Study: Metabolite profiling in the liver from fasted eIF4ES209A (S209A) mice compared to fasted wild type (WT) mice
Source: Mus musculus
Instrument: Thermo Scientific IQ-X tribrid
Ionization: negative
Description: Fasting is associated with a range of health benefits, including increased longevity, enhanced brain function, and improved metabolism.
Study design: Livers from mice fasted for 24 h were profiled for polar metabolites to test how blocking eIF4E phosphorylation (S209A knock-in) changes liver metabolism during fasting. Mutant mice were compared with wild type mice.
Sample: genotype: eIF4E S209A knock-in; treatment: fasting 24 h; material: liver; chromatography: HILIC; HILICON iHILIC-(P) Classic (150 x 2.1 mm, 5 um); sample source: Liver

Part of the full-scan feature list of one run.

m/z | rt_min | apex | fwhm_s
578.257 | 1.84 | 1.4e5 | 10
157.087 | 1.84 | 1.3e5 | 20
189.034 | 1.87 | 4.7e5 | 7
221.800 | 1.87 | 3.1e5 | 10
225.796 | 1.87 | 2.4e5 | 12
134.895 | 1.87 | 2.1e5 | 20
253.217 | 1.87 | 1.9e5 | 10
204.066 | 1.87 | 1.8e5 | 6
580.325 | 1.89 | 3.1e6 | 10
433.236 | 1.89 | 1.6e6 | 10
582.340 | 1.89 | 1.3e6 | 10
223.798 | 1.89 | 4.4e5 | 12
222.026 | 1.89 | 3.7e5 | 6
561.331 | 1.89 | 3.2e5 | 9
173.118 | 1.89 | 3.2e5 | 6
459.251 | 1.89 | 2.5e5 | 10
146.926 | 1.89 | 2.3e5 | 17
932.598 | 1.89 | 2.1e5 | 7
570.341 | 1.89 | 2.1e5 | 9
518.325 | 1.89 | 2.0e5 | 9
460.258 | 1.89 | 1.4e5 | 10
563.346 | 1.89 | 1.3e5 | 9
435.251 | 1.91 | 1.7e6 | 10
405.264 | 1.91 | 6.1e5 | 7
123.902 | 1.91 | 4.5e5 | 19
928.568 | 1.91 | 2.6e5 | 7
125.900 | 1.91 | 2.0e5 | 17
930.581 | 1.91 | 1.5e5 | 7
556.325 | 1.94 | 1.3e7 | 9
409.236 | 1.94 | 7.2e6 | 9
537.331 | 1.94 | 1.4e6 | 9
494.325 | 1.94 | 8.2e5 | 9
904.568 | 1.94 | 7.1e5 | 7
180.019 | 1.94 | 4.8e5 | 10
417.213 | 1.94 | 4.2e5 | 9
540.331 | 1.94 | 3.5e5 | 9
208.103 | 1.94 | 3.5e5 | 9
918.583 | 1.94 | 2.9e5 | 9
989.656 | 1.94 | 2.9e5 | 7
464.278 | 1.94 | 2.4e5 | 9
78.959 | 1.94 | 2.0e5 | 10
125.001 | 1.94 | 2.0e5 | 10
194.049 | 1.94 | 1.7e5 | 7
158.082 | 1.96 | 2.9e6 | 7
300.158 | 1.96 | 5.8e5 | 9
160.044 | 1.96 | 5.3e5 | 7
554.310 | 1.96 | 3.9e5 | 9
601.323 | 1.96 | 2.9e5 | 9
74.025 | 1.96 | 2.7e5 | 10
199.769 | 1.96 | 2.7e5 | 9
101.061 | 1.99 | 8.6e5 | 12
408.284 | 1.99 | 3.9e5 | 15
131.071 | 1.99 | 3.0e5 | 6
407.220 | 1.99 | 2.6e5 | 7
450.286 | 1.99 | 2.0e5 | 9
265.119 | 1.99 | 1.6e5 | 6
347.223 | 1.99 | 1.6e5 | 9
261.134 | 2.01 | 2.1e6 | 6
192.067 | 2.01 | 8.2e5 | 6
201.124 | 2.01 | 2.9e5 | 7
379.213 | 2.01 | 1.6e5 | 9
126.936 | 2.04 | 1.0e6 | 6
257.176 | 2.04 | 8.2e5 | 7
128.933 | 2.04 | 6.8e5 | 6
82.946 | 2.04 | 5.1e5 | 6
84.943 | 2.04 | 3.5e5 | 6
128.084 | 2.06 | 6.9e5 | 7
118.059 | 2.06 | 3.7e5 | 6
313.100 | 2.06 | 2.3e5 | 7
124.991 | 2.06 | 1.8e5 | 6
176.039 | 2.06 | 1.6e5 | 6
71.050 | 2.06 | 1.4e5 | 6
91.022 | 2.08 | 1.0e6 | 9
277.123 | 2.08 | 7.5e5 | 6
156.067 | 2.08 | 5.6e5 | 7
231.135 | 2.08 | 3.0e5 | 9
93.001 | 2.08 | 2.9e5 | 9
190.054 | 2.08 | 2.1e5 | 6
194.013 | 2.08 | 1.7e5 | 12
121.030 | 2.11 | 1.4e6 | 6
159.103 | 2.11 | 1.2e6 | 7
293.150 | 2.11 | 3.5e5 | 13
251.129 | 2.11 | 2.4e5 | 6
587.307 | 2.11 | 1.6e5 | 9
178.051 | 2.13 | 4.5e6 | 6
407.280 | 2.13 | 1.5e6 | 15
175.018 | 2.13 | 1.4e6 | 6
216.124 | 2.13 | 3.9e5 | 7
134.061 | 2.13 | 1.9e5 | 6
195.098 | 2.13 | 1.6e5 | 7
403.197 | 2.13 | 1.5e5 | 6
99.009 | 2.16 | 6.0e5 | 4
255.160 | 2.16 | 5.8e5 | 6
127.076 | 2.16 | 4.6e5 | 6
247.119 | 2.16 | 4.5e5 | 4
188.093 | 2.16 | 2.8e5 | 6
530.279 | 2.16 | 2.8e5 | 6
295.609 | 2.16 | 2.5e5 | 6
286.142 | 2.16 | 2.1e5 | 4
201.113 | 2.16 | 2.0e5 | 6
